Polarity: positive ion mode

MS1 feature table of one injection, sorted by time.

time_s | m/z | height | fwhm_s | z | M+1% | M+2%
5 | 131.972 | 3.1e0 | 5 | - | - | -
6 | 115.967 | 7.1e0 | 3 | - | - | -
6 | 101.963 | 3.0e0 | 4 | - | - | -
7 | 102.095 | 9.0e0 | 8 | - | - | -
7 | 106.995 | 4.1e0 | 7 | - | - | -
7 | 111.030 | 5.1e0 | 5 | - | - | -
8 | 186.955 | 2.6e1 | 6 | - | - | -
8 | 159.963 | 1.0e1 | 4 | - | - | -
9 | 107.955 | 9.8e0 | 5 | - | - | -
9 | 163.942 | 8.1e0 | 4 | - | - | -
9 | 236.935 | 7.0e0 | 4 | - | - | -
10 | 117.938 | 1.8e1 | 7 | - | - | -
10 | 138.963 | 4.1e0 | 6 | - | - | -
10 | 118.945 | 8.1e0 | 6 | - | - | -
13 | 195.914 | 7.1e0 | 5 | - | - | -
13 | 144.961 | 2.0e0 | 5 | - | - | -
13 | 175.047 | 2.0e0 | 4 | - | - | -
14 | 241.891 | 8.1e0 | 4 | - | - | -
14 | 101.972 | 3.0e0 | 2 | - | - | -
15 | 107.952 | 8.4e0 | 5 | - | - | -
15 | 112.963 | 8.1e0 | 6 | - | - | -
15 | 163.942 | 7.1e0 | 3 | - | - | -
15 | 282.052 | 2.0e0 | 4 | - | - | -
16 | 159.967 | 9.1e0 | 4 | - | - | -
16 | 297.085 | 6.9e0 | 3 | - | - | -
16 | 102.093 | 6.1e0 | 5 | - | - | -
16 | 154.964 | 5.1e0 | 6 | - | - | -
17 | 223.061 | 4.1e0 | 5 | - | - | -
18 | 100.510 | 3.0e0 | 3 | - | - | -
18 | 147.951 | 3.0e0 | 4 | - | - | -
18 | 158.000 | 1.3e1 | 5 | - | - | -
19 | 118.949 | 5.1e0 | 6 | - | - | -
19 | 408.787 | 3.2e0 | 4 | - | - | -
20 | 139.975 | 1.3e1 | 4 | - | - | -
20 | 135.946 | 1.0e1 | 7 | - | - | -
20 | 117.934 | 1.9e1 | 4 | - | - | -
20 | 163.943 | 8.1e0 | 3 | - | - | -
20 | 140.995 | 5.1e0 | 5 | - | - | -
20 | 183.977 | 3.0e0 | 4 | - | - | -
21 | 102.088 | 7.1e0 | 6 | - | - | -
21 | 111.024 | 5.9e0 | 6 | - | - | -
23 | 186.959 | 3.1e1 | 12 | - | - | -
23 | 131.964 | 3.0e0 | 6 | - | - | -
23 | 100.933 | 4.1e0 | 4 | - | - | -
24 | 117.939 | 1.4e1 | 5 | - | - | -
24 | 102.011 | 5.1e0 | 9 | - | - | -
24 | 149.952 | 4.7e0 | 8 | - | - | -
25 | 107.950 | 8.1e0 | 4 | - | - | -
25 | 142.971 | 1.1e1 | 5 | - | - | -
26 | 281.051 | 6.1e0 | 5 | - | - | -
26 | 118.940 | 7.1e0 | 5 | - | - | -
27 | 258.888 | 1.2e1 | 3 | - | - | -
27 | 236.942 | 5.1e0 | 4 | - | - | -
27 | 139.019 | 4.1e0 | 4 | - | - | -
27 | 156.973 | 1.0e1 | 3 | - | - | -
28 | 275.876 | 3.0e0 | 4 | - | - | -
28 | 115.973 | 6.1e0 | 5 | - | - | -
28 | 111.027 | 6.1e0 | 3 | - | - | -
29 | 186.958 | 2.1e1 | 4 | - | - | -
29 | 112.957 | 7.1e0 | 5 | - | - | -
30 | 137.965 | 4.1e0 | 3 | - | - | -
30 | 143.960 | 2.3e1 | 3 | - | - | -
30 | 100.510 | 4.1e0 | 6 | - | - | -
32 | 145.931 | 2.7e1 | 8 | - | - | -
32 | 106.994 | 3.0e0 | 4 | - | - | -
33 | 117.939 | 1.8e1 | 6 | - | - | -
33 | 159.961 | 9.1e0 | 3 | - | - | -
33 | 102.016 | 7.1e0 | 4 | - | - | -
34 | 128.032 | 4.1e0 | 2 | - | - | -
35 | 163.943 | 9.1e0 | 4 | - | - | -
36 | 155.006 | 7.1e0 | 4 | - | - | -
37 | 143.959 | 2.3e1 | 5 | - | - | -
37 | 142.967 | 9.1e0 | 5 | - | - | -
38 | 118.944 | 6.7e0 | 3 | - | - | -
38 | 139.966 | 1.3e1 | 2 | - | - | -
38 | 144.982 | 3.5e0 | 6 | - | - | -
39 | 163.946 | 9.1e0 | 3 | - | - | -
40 | 113.964 | 3.5e1 | 3 | - | - | -
42 | 132.999 | 2.4e1 | 5 | - | - | -
42 | 330.849 | 2.0e1 | 4 | - | - | -
42 | 117.947 | 1.6e1 | 4 | - | - | -
42 | 302.917 | 1.2e1 | 3 | - | - | -
43 | 243.020 | 3.7e1 | 3 | - | - | -
43 | 614.884 | 3.5e1 | 2 | - | - | -
43 | 702.789 | 2.9e1 | 3 | - | - | -
43 | 242.004 | 2.6e1 | 3 | - | - | -
43 | 584.911 | 2.0e1 | 4 | - | - | -
43 | 151.954 | 1.6e1 | 4 | - | - | -
43 | 468.921 | 1.0e1 | 3 | - | - | -
43 | 555.861 | 3.7e1 | 4 | - | - | -
43 | 110.267 | 2.7e1 | 3 | - | - | -
43 | 110.310 | 9.1e0 | 3 | - | - | -
44 | 133.002 | 2.3e1 | 4 | - | - | -
44 | 368.885 | 2.0e1 | 4 | - | - | -
44 | 116.987 | 1.9e1 | 3 | - | - | -
52 | 247.063 | 3.0e1 | 2 | - | - | -
54 | 277.042 | 2.0e1 | 3 | - | - | -
55 | 189.042 | 1.8e1 | 4 | - | - | -
56 | 109.030 | 2.0e1 | 5 | - | - | -
56 | 696.722 | 3.2e1 | 2 | - | - | -
57 | 134.048 | 3.6e1 | 6 | - | - | -
57 | 836.129 | 3.4e1 | 7 | - | - | -
57 | 134.052 | 3.3e1 | 6 | - | - | -
57 | 332.136 | 1.3e1 | 9 | - | - | -
58 | 805.183 | 3.7e1 | 4 | - | - | -
58 | 275.993 | 3.3e1 | 11 | - | - | -
58 | 482.035 | 1.7e1 | 3 | - | - | -
59 | 553.062 | 3.3e1 | 3 | - | - | -
59 | 531.069 | 2.3e1 | 7 | - | - | -
60 | 501.040 | 2.6e1 | 4 | - | - | -
60 | 185.010 | 2.6e1 | 3 | - | - | -
60 | 174.892 | 2.3e1 | 4 | - | - | -
60 | 494.013 | 2.0e1 | 6 | - | - | -
60 | 105.110 | 1.4e1 | 8 | - | - | -
60 | 667.888 | 1.3e1 | 5 | - | - | -
60 | 523.979 | 9.1e0 | 3 | - | - | -
61 | 145.056 | 1.7e1 | 5 | - | - | -
62 | 127.040 | 2.5e1 | 5 | - | - | -
63 | 305.140 | 9.1e0 | 5 | - | - | -
63 | 104.072 | 7.1e0 | 5 | - | - | -
64 | 348.072 | 2.8e1 | 5 | - | - | -
64 | 113.966 | 1.5e1 | 6 | - | - | -
64 | 174.892 | 1.1e1 | 9 | - | - | -
65 | 247.047 | 2.9e1 | 11 | - | - | -
65 | 205.955 | 1.8e1 | 4 | - | - | -
65 | 322.973 | 1.6e1 | 3 | - | - | -
65 | 177.962 | 1.0e1 | 5 | - | - | -
66 | 306.008 | 1.1e1 | 4 | - | - | -
66 | 134.048 | 1.0e1 | 4 | - | - | -
67 | 187.981 | 5.1e0 | 5 | - | - | -
67 | 332.971 | 6.1e0 | 5 | - | - | -
68 | 157.017 | 1.7e1 | 4 | - | - | -
68 | 133.063 | 1.0e1 | 2 | - | - | -
68 | 347.986 | 8.1e0 | 3 | - | - | -
68 | 129.013 | 6.9e0 | 4 | - | - | -
69 | 169.015 | 2.2e1 | 8 | - | - | -
69 | 115.036 | 1.1e1 | 6 | - | - | -
69 | 231.981 | 1.0e1 | 3 | - | - | -
69 | 129.020 | 8.8e0 | 7 | - | - | -
69 | 125.023 | 6.1e0 | 4 | - | - | -
70 | 138.056 | 1.1e1 | 6 | - | - | -
70 | 113.030 | 8.1e0 | 3 | - | - | -
71 | 363.011 | 3.0e1 | 3 | - | - | -
71 | 127.042 | 1.3e1 | 5 | - | - | -
71 | 213.019 | 6.1e0 | 5 | - | - | -
71 | 305.142 | 5.7e0 | 6 | - | - | -
71 | 396.040 | 2.3e1 | 6 | - | - | -
71 | 185.954 | 1.0e1 | 3 | - | - | -
72 | 223.068 | 5.1e0 | 5 | - | - | -
72 | 134.046 | 4.1e0 | 5 | - | - | -
73 | 517.010 | 5.1e0 | 5 | - | - | -
73 | 130.047 | 2.3e1 | 3 | - | - | -
74 | 189.038 | 1.8e1 | 16 | - | - | -
74 | 109.028 | 4.1e0 | 4 | - | - | -
74 | 148.064 | 2.1e1 | 3 | - | - | -
74 | 130.969 | 1.7e1 | 5 | - | - | -
74 | 115.960 | 4.1e0 | 7 | - | - | -
75 | 193.924 | 8.1e0 | 4 | - | - | -
75 | 110.006 | 5.1e0 | 3 | - | - | -
75 | 130.050 | 2.0e1 | 8 | - | - | -
76 | 143.961 | 1.2e1 | 5 | - | - | -
76 | 501.026 | 6.6e0 | 3 | - | - | -
76 | 158.963 | 2.0e1 | 9 | - | - | -
76 | 143.966 | 1.2e1 | 5 | - | - | -
77 | 145.965 | 1.1e1 | 4 | - | - | -
77 | 129.016 | 7.8e0 | 4 | - | - | -
77 | 205.952 | 5.8e0 | 6 | - | - | -
78 | 396.039 | 1.5e1 | 4 | - | - | -
78 | 118.944 | 3.0e0 | 4 | - | - | -
79 | 136.065 | 3.5e1 | 3 | - | - | -
79 | 101.027 | 1.1e1 | 5 | - | - | -
79 | 109.026 | 4.1e0 | 2 | - | - | -
79 | 308.093 | 2.0e1 | 4 | - | - | -
79 | 261.049 | 1.9e1 | 8 | - | - | -
79 | 138.052 | 8.9e0 | 6 | - | - | -
79 | 390.999 | 7.1e0 | 5 | - | - | -
80 | 382.090 | 1.9e1 | 3 | - | - | -
80 | 113.967 | 1.9e1 | 4 | - | - | -
80 | 124.042 | 1.8e1 | 5 | - | - | -
80 | 613.166 | 8.1e0 | 5 | - | - | -
81 | 152.063 | 1.1e1 | 3 | - | - | -
81 | 102.090 | 4.1e0 | 4 | - | - | -
82 | 169.019 | 1.4e1 | 5 | - | - | -
82 | 202.951 | 5.1e0 | 7 | - | - | -
82 | 158.966 | 2.6e1 | 6 | - | - | -
82 | 130.969 | 1.7e1 | 8 | - | - | -
83 | 148.064 | 2.1e1 | 6 | - | - | -
83 | 130.053 | 1.6e1 | 3 | - | - | -
83 | 286.979 | 9.5e0 | 3 | - | - | -
84 | 268.956 | 1.0e1 | 4 | - | - | -
84 | 256.141 | 1.0e1 | 3 | - | - | -
85 | 283.955 | 1.1e1 | 5 | - | - | -
85 | 467.989 | 8.1e0 | 5 | - | - | -
85 | 138.053 | 3.9e0 | 4 | - | - | -
85 | 104.055 | 2.9e1 | 4 | - | - | -
85 | 269.974 | 2.5e1 | 3 | - | - | -
85 | 307.078 | 2.4e1 | 6 | - | - | -
85 | 454.971 | 9.3e0 | 5 | - | - | -
86 | 141.961 | 2.8e1 | 4 | - | - | -
86 | 104.107 | 2.3e1 | 7 | - | - | -
